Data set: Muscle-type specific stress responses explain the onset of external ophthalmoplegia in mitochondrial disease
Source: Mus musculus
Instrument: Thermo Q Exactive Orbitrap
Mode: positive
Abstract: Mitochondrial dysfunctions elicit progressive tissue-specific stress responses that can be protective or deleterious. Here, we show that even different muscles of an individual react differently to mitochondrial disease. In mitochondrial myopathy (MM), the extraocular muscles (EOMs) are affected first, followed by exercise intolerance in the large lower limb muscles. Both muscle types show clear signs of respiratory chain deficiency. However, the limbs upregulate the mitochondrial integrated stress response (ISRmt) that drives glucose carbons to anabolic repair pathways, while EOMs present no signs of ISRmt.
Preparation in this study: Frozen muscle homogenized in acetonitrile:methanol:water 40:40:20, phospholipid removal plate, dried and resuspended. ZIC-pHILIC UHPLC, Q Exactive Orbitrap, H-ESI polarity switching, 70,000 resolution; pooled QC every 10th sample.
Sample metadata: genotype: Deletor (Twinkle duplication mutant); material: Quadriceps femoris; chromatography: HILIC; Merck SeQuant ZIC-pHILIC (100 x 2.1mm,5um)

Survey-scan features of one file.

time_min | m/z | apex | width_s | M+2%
1.82 | 440.410 | 7.1e5 | 14 | -
1.82 | 526.361 | 6.2e5 | 10 | -
1.82 | 366.373 | 4.5e5 | 15 | -
1.82 | 462.147 | 4.2e5 | 10 | -
1.82 | 404.283 | 3.4e5 | 14 | -
1.82 | 371.316 | 3.2e5 | 15 | -
1.82 | 487.262 | 2.9e5 | 10 | -
1.82 | 388.342 | 2.6e5 | 16 | -
1.82 | 375.249 | 2.4e5 | 12 | -
1.82 | 713.421 | 2.3e5 | 7 | -
1.82 | 510.318 | 2.3e5 | 6 | -
1.82 | 430.389 | 2.2e5 | 6 | -
1.82 | 391.780 | 2.2e5 | 8 | -
1.82 | 363.287 | 2.0e5 | 8 | -
1.82 | 367.321 | 1.8e5 | 9 | -
1.84 | 327.289 | 1.6e6 | 14 | -
1.84 | 329.243 | 1.6e6 | 10 | -
1.84 | 506.254 | 1.5e6 | 13 | -
1.84 | 344.316 | 1.3e6 | 15 | -
1.84 | 439.246 | 1.1e6 | 20 | -
1.84 | 489.227 | 8.5e5 | 12 | -
1.84 | 383.214 | 6.5e5 | 16 | -
1.84 | 349.271 | 6.3e5 | 14 | -
1.84 | 636.592 | 5.7e5 | 10 | -
1.84 | 325.216 | 4.9e5 | 13 | -
1.84 | 407.176 | 3.7e5 | 13 | -
1.84 | 355.321 | 3.4e5 | 14 | -
1.84 | 400.342 | 3.1e5 | 13 | -
1.84 | 338.321 | 3.1e5 | 14 | -
1.84 | 264.240 | 3.1e5 | 8 | -
1.84 | 414.357 | 2.6e5 | 12 | -
1.84 | 385.193 | 2.5e5 | 7 | -
1.84 | 449.186 | 2.4e5 | 9 | -
1.84 | 353.305 | 2.4e5 | 9 | -
1.84 | 440.267 | 2.3e5 | 11 | -
1.84 | 350.327 | 1.7e5 | 8 | -
1.84 | 397.331 | 1.7e5 | 7 | -
1.84 | 730.463 | 1.7e5 | 7 | -
1.86 | 376.342 | 1.6e6 | 17 | -
1.86 | 599.390 | 1.4e6 | 10 | -
1.86 | 293.191 | 1.2e6 | 23 | -
1.86 | 399.251 | 9.1e5 | 15 | -
1.86 | 468.441 | 4.3e5 | 12 | -
1.86 | 365.267 | 3.7e5 | 13 | -
1.86 | 526.313 | 2.8e5 | 7 | -
1.86 | 351.289 | 2.8e5 | 12 | -
1.86 | 315.227 | 2.8e5 | 7 | -
1.86 | 250.191 | 2.6e5 | 9 | -
1.86 | 579.433 | 2.4e5 | 8 | -
1.86 | 355.227 | 2.3e5 | 5 | -
1.86 | 393.298 | 2.2e5 | 8 | -
1.86 | 494.384 | 2.0e5 | 7 | -
1.88 | 343.222 | 2.3e6 | 14 | -
1.88 | 345.237 | 1.8e6 | 14 | -
1.88 | 253.253 | 1.8e6 | 13 | -
1.88 | 358.295 | 9.0e5 | 13 | -
1.88 | 342.238 | 7.4e5 | 12 | -
1.88 | 502.317 | 7.1e5 | 12 | -
1.88 | 341.305 | 6.3e5 | 19 | -
1.88 | 334.310 | 6.2e5 | 16 | -
1.88 | 295.263 | 5.2e5 | 17 | -
1.88 | 469.176 | 4.9e5 | 19 | -
1.88 | 386.326 | 4.3e5 | 14 | -
1.88 | 303.232 | 4.1e5 | 12 | -
1.88 | 235.242 | 3.7e5 | 9 | -
1.88 | 376.318 | 3.6e5 | 10 | -
1.88 | 265.253 | 3.0e5 | 14 | -
1.88 | 377.267 | 2.7e5 | 10 | -
1.88 | 739.605 | 2.5e5 | 8 | -
1.88 | 367.283 | 1.8e5 | 6 | -
1.90 | 336.326 | 2.7e6 | 16 | -
1.90 | 355.368 | 2.2e6 | 16 | -
1.90 | 285.243 | 2.1e6 | 13 | -
1.90 | 360.323 | 1.7e6 | 15 | -
1.90 | 352.321 | 1.3e6 | 16 | -
1.90 | 359.316 | 1.1e6 | 19 | -
1.90 | 330.300 | 1.0e6 | 17 | -
1.90 | 353.230 | 8.8e5 | 20 | -
1.90 | 302.269 | 8.2e5 | 15 | -
1.90 | 462.342 | 8.1e5 | 14 | -
1.90 | 444.332 | 7.4e5 | 14 | -
1.90 | 341.269 | 7.2e5 | 15 | -
1.90 | 425.288 | 6.6e5 | 16 | -
1.90 | 349.235 | 5.2e5 | 13 | -
1.90 | 245.226 | 5.1e5 | 10 | -
1.90 | 360.311 | 4.8e5 | 12 | -
1.90 | 325.274 | 4.5e5 | 15 | -
1.90 | 341.204 | 4.4e5 | 10 | -
1.90 | 372.311 | 4.4e5 | 15 | -
1.90 | 335.256 | 4.4e5 | 14 | -
1.90 | 659.519 | 3.9e5 | 9 | -
1.90 | 318.300 | 3.8e5 | 14 | -
1.90 | 424.363 | 3.5e5 | 10 | -
1.90 | 328.284 | 3.1e5 | 13 | -
1.90 | 388.306 | 3.1e5 | 9 | -
1.90 | 309.279 | 3.0e5 | 8 | -
1.90 | 482.405 | 2.9e5 | 10 | -
1.90 | 383.315 | 2.9e5 | 9 | -
1.90 | 379.283 | 2.6e5 | 9 | -
1.90 | 386.290 | 2.5e5 | 6 | -
1.92 | 348.311 | 2.9e6 | 15 | 9
1.92 | 279.232 | 2.5e6 | 15 | -
1.92 | 675.676 | 2.4e6 | 12 | -
1.92 | 416.228 | 2.0e6 | 12 | -
1.92 | 430.244 | 1.8e6 | 17 | -
1.92 | 310.310 | 1.8e6 | 16 | -
1.92 | 314.269 | 1.7e6 | 16 | -
1.92 | 263.237 | 1.7e6 | 14 | -
1.92 | 309.242 | 1.6e6 | 15 | -
1.92 | 339.154 | 1.5e6 | 10 | -
1.92 | 329.269 | 1.4e6 | 15 | -
1.92 | 459.247 | 1.4e6 | 16 | -
1.92 | 327.253 | 1.3e6 | 14 | -
1.92 | 317.207 | 1.1e6 | 12 | -
1.92 | 355.284 | 9.0e5 | 15 | -
1.92 | 319.224 | 8.8e5 | 14 | -
1.92 | 390.322 | 8.6e5 | 14 | -
1.92 | 323.258 | 8.0e5 | 14 | -
1.92 | 315.195 | 8.0e5 | 21 | -
1.92 | 395.277 | 7.9e5 | 19 | -
1.92 | 460.253 | 7.5e5 | 16 | -
1.92 | 331.248 | 7.4e5 | 12 | -
1.92 | 450.379 | 7.2e5 | 13 | -
1.92 | 455.334 | 7.1e5 | 13 | -
1.92 | 345.263 | 6.7e5 | 16 | -
1.92 | 291.195 | 6.4e5 | 15 | -
1.92 | 390.312 | 5.8e5 | 13 | -
1.92 | 373.295 | 5.7e5 | 15 | -
1.92 | 372.274 | 5.6e5 | 19 | -
1.92 | 343.284 | 5.1e5 | 14 | -
1.92 | 337.274 | 5.0e5 | 15 | -
1.92 | 585.375 | 5.0e5 | 13 | -
1.92 | 386.196 | 4.9e5 | 15 | -
1.92 | 225.221 | 4.8e5 | 13 | -
1.92 | 301.238 | 4.8e5 | 9 | -
1.92 | 421.258 | 4.7e5 | 16 | -
1.92 | 420.332 | 4.7e5 | 15 | -
1.92 | 226.180 | 4.5e5 | 13 | -
1.92 | 298.274 | 4.4e5 | 13 | -
1.92 | 485.289 | 4.0e5 | 12 | -
1.92 | 357.300 | 3.9e5 | 12 | -
1.92 | 339.289 | 3.9e5 | 12 | -
1.92 | 364.248 | 3.6e5 | 15 | -
1.92 | 363.251 | 3.6e5 | 14 | -
1.92 | 354.337 | 3.5e5 | 12 | -
1.92 | 427.305 | 3.3e5 | 9 | -
1.92 | 440.358 | 3.3e5 | 10 | -
1.92 | 451.303 | 3.1e5 | 13 | -
1.92 | 378.264 | 3.0e5 | 9 | -
1.92 | 386.253 | 2.9e5 | 8 | -
1.92 | 320.258 | 2.8e5 | 10 | -
1.92 | 394.353 | 2.8e5 | 10 | -
1.92 | 380.337 | 2.6e5 | 13 | -
1.94 | 335.219 | 2.9e6 | 13 | -
1.94 | 253.216 | 2.2e6 | 13 | -
1.94 | 309.206 | 2.2e6 | 13 | -
1.94 | 311.258 | 1.9e6 | 14 | -
1.94 | 315.253 | 1.8e6 | 10 | -
1.94 | 277.216 | 1.5e6 | 14 | -
1.94 | 283.263 | 1.4e6 | 15 | -
1.94 | 344.279 | 1.3e6 | 13 | -
1.94 | 346.295 | 1.2e6 | 14 | -
1.94 | 316.248 | 1.1e6 | 9 | -
1.94 | 299.222 | 1.1e6 | 12 | -
1.94 | 257.211 | 1.1e6 | 13 | -
1.94 | 281.211 | 9.3e5 | 14 | -
1.94 | 332.279 | 8.6e5 | 12 | -
1.94 | 315.191 | 6.6e5 | 10 | -
1.94 | 267.232 | 6.5e5 | 16 | -
1.94 | 339.216 | 6.3e5 | 13 | -
1.94 | 438.379 | 4.6e5 | 12 | -
1.94 | 381.202 | 4.5e5 | 10 | -
1.94 | 385.248 | 4.3e5 | 10 | -
1.94 | 342.264 | 4.2e5 | 15 | -
1.94 | 388.269 | 4.0e5 | 13 | -
1.94 | 348.274 | 3.8e5 | 12 | -
1.94 | 325.140 | 3.6e5 | 10 | -
1.94 | 350.233 | 3.3e5 | 8 | -
1.94 | 303.217 | 3.2e5 | 8 | -
1.94 | 449.287 | 3.1e5 | 12 | -
1.94 | 352.247 | 3.1e5 | 7 | -
1.94 | 347.221 | 3.0e5 | 9 | -
1.94 | 355.183 | 2.6e5 | 9 | -
1.94 | 308.295 | 2.5e5 | 7 | -
1.94 | 336.310 | 2.1e5 | 6 | -
1.96 | 285.206 | 2.7e6 | 12 | -
1.96 | 344.243 | 9.2e5 | 12 | -
1.96 | 321.205 | 8.4e5 | 16 | -
1.96 | 467.299 | 7.3e5 | 17 | -
1.96 | 265.178 | 6.5e5 | 14 | -
1.96 | 360.274 | 6.4e5 | 17 | -
1.96 | 343.248 | 4.7e5 | 14 | -
1.96 | 527.296 | 4.7e5 | 22 | -
1.96 | 312.217 | 3.8e5 | 10 | -
1.96 | 294.243 | 3.3e5 | 8 | -
1.96 | 374.290 | 3.1e5 | 16 | -
1.96 | 319.190 | 2.7e5 | 10 | -
1.96 | 369.262 | 2.4e5 | 6 | -
1.98 | 302.233 | 2.4e6 | 10 | -
1.98 | 267.196 | 2.3e6 | 10 | -
1.98 | 337.235 | 2.2e6 | 13 | -
1.98 | 323.222 | 1.9e6 | 16 | -
1.98 | 243.195 | 1.6e6 | 10 | -
1.98 | 295.190 | 1.4e6 | 13 | -
1.98 | 283.227 | 1.1e6 | 13 | -
1.98 | 282.279 | 1.0e6 | 17 | -
1.98 | 328.248 | 8.9e5 | 13 | -
1.98 | 255.232 | 6.3e5 | 15 | -
1.98 | 367.246 | 6.1e5 | 19 | -
1.98 | 215.143 | 5.8e5 | 30 | -
1.98 | 351.252 | 5.6e5 | 16 | -
1.98 | 301.180 | 5.6e5 | 16 | -
1.98 | 286.238 | 5.5e5 | 15 | -
1.98 | 280.235 | 5.5e5 | 12 | -
1.98 | 235.206 | 5.4e5 | 13 | -
1.98 | 341.232 | 4.7e5 | 17 | -
1.98 | 327.216 | 4.5e5 | 10 | -
1.98 | 278.248 | 4.1e5 | 19 | -
1.98 | 349.199 | 4.0e5 | 6 | -
1.98 | 388.233 | 3.9e5 | 13 | -
1.98 | 379.147 | 3.9e5 | 9 | -
1.98 | 394.255 | 3.7e5 | 12 | -
1.98 | 460.327 | 3.4e5 | 10 | -
1.98 | 357.200 | 3.3e5 | 12 | -
2.00 | 485.358 | 2.0e6 | 16 | -
2.00 | 307.227 | 1.9e6 | 21 | -
2.00 | 311.221 | 1.7e6 | 15 | -
2.00 | 339.251 | 1.6e6 | 12 | -
2.00 | 317.269 | 1.3e6 | 10 | -
2.00 | 307.188 | 1.3e6 | 14 | -
2.00 | 229.180 | 1.1e6 | 12 | -
2.00 | 329.280 | 8.8e5 | 17 | -
2.00 | 255.195 | 8.4e5 | 16 | -
2.00 | 292.227 | 7.0e5 | 16 | -
2.00 | 293.173 | 6.6e5 | 14 | -
2.00 | 354.270 | 6.5e5 | 17 | -
2.00 | 346.258 | 5.7e5 | 17 | -
2.00 | 362.290 | 5.7e5 | 13 | -
2.00 | 299.185 | 5.0e5 | 13 | -
2.00 | 311.185 | 4.4e5 | 14 | -
2.00 | 310.237 | 4.1e5 | 9 | -
2.00 | 331.189 | 4.1e5 | 27 | -
2.00 | 357.169 | 4.1e5 | 15 | -
2.00 | 314.232 | 3.9e5 | 9 | -
2.00 | 274.238 | 3.8e5 | 9 | -
2.00 | 301.202 | 3.7e5 | 23 | -
2.00 | 317.174 | 3.6e5 | 13 | -
2.00 | 396.332 | 3.6e5 | 14 | -
2.00 | 329.232 | 3.6e5 | 12 | -
2.00 | 269.247 | 3.4e5 | 12 | -
2.00 | 439.268 | 3.3e5 | 12 | -
2.00 | 263.201 | 3.1e5 | 10 | -
2.01 | 374.254 | 2.8e6 | 15 | -
2.01 | 330.227 | 2.6e6 | 16 | -
2.01 | 269.211 | 2.3e6 | 13 | -
2.01 | 267.123 | 2.1e6 | 19 | -
2.01 | 322.237 | 2.0e6 | 17 | -
2.01 | 258.243 | 1.6e6 | 15 | -
2.01 | 105.070 | 1.3e6 | 16 | -
2.01 | 325.237 | 1.2e6 | 17 | -
2.01 | 308.222 | 1.2e6 | 12 | -
2.01 | 289.180 | 1.2e6 | 16 | -
2.01 | 271.190 | 1.1e6 | 12 | -
2.01 | 253.180 | 1.1e6 | 13 | -
2.01 | 249.185 | 9.0e5 | 16 | -
2.01 | 288.217 | 8.5e5 | 13 | -
2.01 | 283.190 | 8.5e5 | 14 | -
2.01 | 251.200 | 8.2e5 | 14 | -
2.01 | 358.259 | 7.7e5 | 19 | -
2.01 | 295.152 | 7.1e5 | 14 | -
2.01 | 225.185 | 7.0e5 | 14 | -
2.01 | 287.222 | 6.7e5 | 12 | -
2.01 | 279.194 | 6.2e5 | 19 | -
2.01 | 280.263 | 6.0e5 | 16 | -
2.01 | 304.212 | 6.0e5 | 19 | -
2.01 | 320.207 | 5.2e5 | 13 | -
2.01 | 239.201 | 5.2e5 | 15 | -
2.01 | 113.060 | 5.0e5 | 20 | -
2.01 | 281.101 | 5.0e5 | 24 | -
2.01 | 369.170 | 5.0e5 | 15 | -
2.01 | 275.200 | 4.9e5 | 13 | -
2.01 | 265.216 | 4.8e5 | 13 | -
2.01 | 305.174 | 4.2e5 | 12 | -
2.01 | 335.183 | 4.1e5 | 14 | -
2.01 | 261.185 | 3.9e5 | 9 | -
2.01 | 324.253 | 3.8e5 | 16 | -
2.01 | 332.243 | 3.8e5 | 12 | -
2.01 | 125.096 | 3.4e5 | 8 | -
2.03 | 276.181 | 2.9e6 | 12 | -
2.03 | 241.143 | 1.9e6 | 14 | -
2.03 | 526.293 | 1.5e6 | 20 | -
2.03 | 239.164 | 1.4e6 | 13 | -
2.03 | 257.175 | 1.4e6 | 12 | -
2.03 | 278.186 | 9.8e5 | 24 | -
2.03 | 281.136 | 9.3e5 | 12 | -
2.03 | 121.065 | 8.4e5 | 20 | -
2.03 | 255.159 | 8.3e5 | 14 | -
2.03 | 306.206 | 7.9e5 | 17 | -
2.03 | 167.070 | 7.2e5 | 33 | -
2.03 | 272.186 | 7.0e5 | 15 | -
2.03 | 281.174 | 6.0e5 | 16 | -
2.03 | 269.175 | 5.7e5 | 19 | -
2.03 | 306.243 | 5.6e5 | 20 | -
2.03 | 297.206 | 5.6e5 | 12 | -
2.03 | 288.181 | 5.5e5 | 17 | -
2.03 | 333.204 | 5.3e5 | 19 | -
2.03 | 351.215 | 5.3e5 | 15 | -
2.03 | 305.211 | 5.1e5 | 13 | -
2.03 | 320.222 | 4.7e5 | 16 | -
2.03 | 325.200 | 4.5e5 | 23 | -
2.03 | 302.252 | 4.4e5 | 8 | -
2.03 | 336.216 | 4.3e5 | 12 | -
2.03 | 271.154 | 4.2e5 | 16 | -
2.03 | 643.287 | 4.1e5 | 26 | -
2.03 | 384.295 | 4.1e5 | 13 | -
2.03 | 423.274 | 4.0e5 | 17 | -
2.03 | 343.188 | 3.6e5 | 27 | -
2.03 | 359.218 | 3.4e5 | 13 | -
2.03 | 273.206 | 3.3e5 | 12 | -
2.03 | 304.248 | 3.1e5 | 6 | -
2.03 | 308.280 | 3.1e5 | 14 | -
2.03 | 376.233 | 3.0e5 | 8 | -
2.03 | 333.168 | 2.8e5 | 10 | -
2.03 | 363.214 | 2.6e5 | 16 | -
2.05 | 432.238 | 2.8e6 | 20 | -
2.05 | 231.123 | 1.9e6 | 12 | -
2.05 | 248.149 | 1.7e6 | 14 | -
2.05 | 348.202 | 1.5e6 | 14 | -
2.05 | 272.258 | 1.5e6 | 20 | -
2.05 | 239.128 | 1.2e6 | 19 | -
2.05 | 318.227 | 1.1e6 | 14 | -
2.05 | 265.143 | 9.5e5 | 15 | -
2.05 | 303.195 | 8.0e5 | 23 | -
2.05 | 279.158 | 7.9e5 | 16 | -
2.05 | 306.191 | 6.8e5 | 13 | -
2.05 | 185.081 | 6.8e5 | 21 | -
2.05 | 219.174 | 6.6e5 | 36 | -
2.05 | 286.201 | 5.7e5 | 16 | -
2.05 | 264.196 | 4.5e5 | 8 | -
2.05 | 289.237 | 4.2e5 | 9 | -
2.05 | 323.184 | 4.0e5 | 17 | -
2.05 | 331.175 | 3.9e5 | 14 | -
2.05 | 357.311 | 3.5e5 | 14 | -
2.05 | 322.201 | 3.4e5 | 12 | -
2.05 | 261.170 | 3.1e5 | 6 | -
2.05 | 119.049 | 2.9e5 | 13 | -
2.05 | 287.185 | 2.9e5 | 6 | -
2.05 | 356.243 | 2.7e5 | 10 | -
2.07 | 249.148 | 2.6e6 | 15 | -
2.07 | 213.149 | 1.8e6 | 14 | -
2.07 | 227.164 | 1.7e6 | 19 | -
2.07 | 223.097 | 1.5e6 | 14 | -
2.07 | 243.159 | 1.4e6 | 13 | -
2.07 | 259.154 | 1.3e6 | 13 | -
2.07 | 199.097 | 1.3e6 | 29 | -
2.07 | 215.164 | 1.0e6 | 10 | -
2.07 | 209.154 | 9.1e5 | 21 | -
2.07 | 296.207 | 6.9e5 | 13 | -
2.07 | 258.170 | 6.8e5 | 13 | -
2.07 | 296.259 | 6.1e5 | 16 | -
2.07 | 237.185 | 5.9e5 | 19 | -
2.07 | 185.154 | 5.5e5 | 17 | -
2.07 | 280.191 | 5.2e5 | 13 | -
2.07 | 272.222 | 5.1e5 | 21 | -
2.07 | 331.231 | 5.1e5 | 16 | -
2.07 | 250.165 | 5.1e5 | 12 | -
2.07 | 487.262 | 4.6e5 | 21 | -
2.07 | 431.144 | 4.3e5 | 14 | -
2.07 | 310.223 | 4.2e5 | 7 | -
2.07 | 294.170 | 3.7e5 | 9 | -
2.07 | 227.201 | 3.6e5 | 16 | -
2.07 | 259.190 | 3.4e5 | 8 | -
2.07 | 213.185 | 3.3e5 | 17 | -
2.07 | 285.170 | 3.1e5 | 8 | -
2.09 | 250.180 | 2.5e6 | 16 | -
2.09 | 301.249 | 2.1e6 | 16 | -
2.09 | 318.191 | 2.1e6 | 14 | -
2.09 | 273.110 | 1.9e6 | 10 | -
2.09 | 230.211 | 1.7e6 | 15 | -
2.09 | 181.122 | 1.5e6 | 14 | -
2.09 | 149.023 | 1.4e6 | 15 | -
2.09 | 233.138 | 1.3e6 | 12 | -
2.09 | 249.112 | 1.2e6 | 13 | -
2.09 | 221.117 | 1.2e6 | 15 | -
2.09 | 230.175 | 1.2e6 | 14 | -
2.09 | 227.128 | 1.1e6 | 17 | -
2.09 | 262.165 | 1.1e6 | 14 | -
2.09 | 195.138 | 1.0e6 | 14 | -
2.09 | 309.227 | 9.9e5 | 13 | -
2.09 | 241.180 | 9.7e5 | 15 | -
2.09 | 266.139 | 9.2e5 | 16 | -
2.09 | 309.169 | 9.0e5 | 15 | -
2.09 | 326.254 | 8.2e5 | 13 | -
2.09 | 245.138 | 7.3e5 | 13 | -
2.09 | 353.157 | 7.2e5 | 12 | -
2.09 | 249.206 | 7.1e5 | 13 | -
2.09 | 151.075 | 6.8e5 | 15 | -
2.09 | 223.169 | 6.7e5 | 16 | -
2.09 | 217.143 | 6.2e5 | 15 | -
2.09 | 334.186 | 6.0e5 | 19 | -
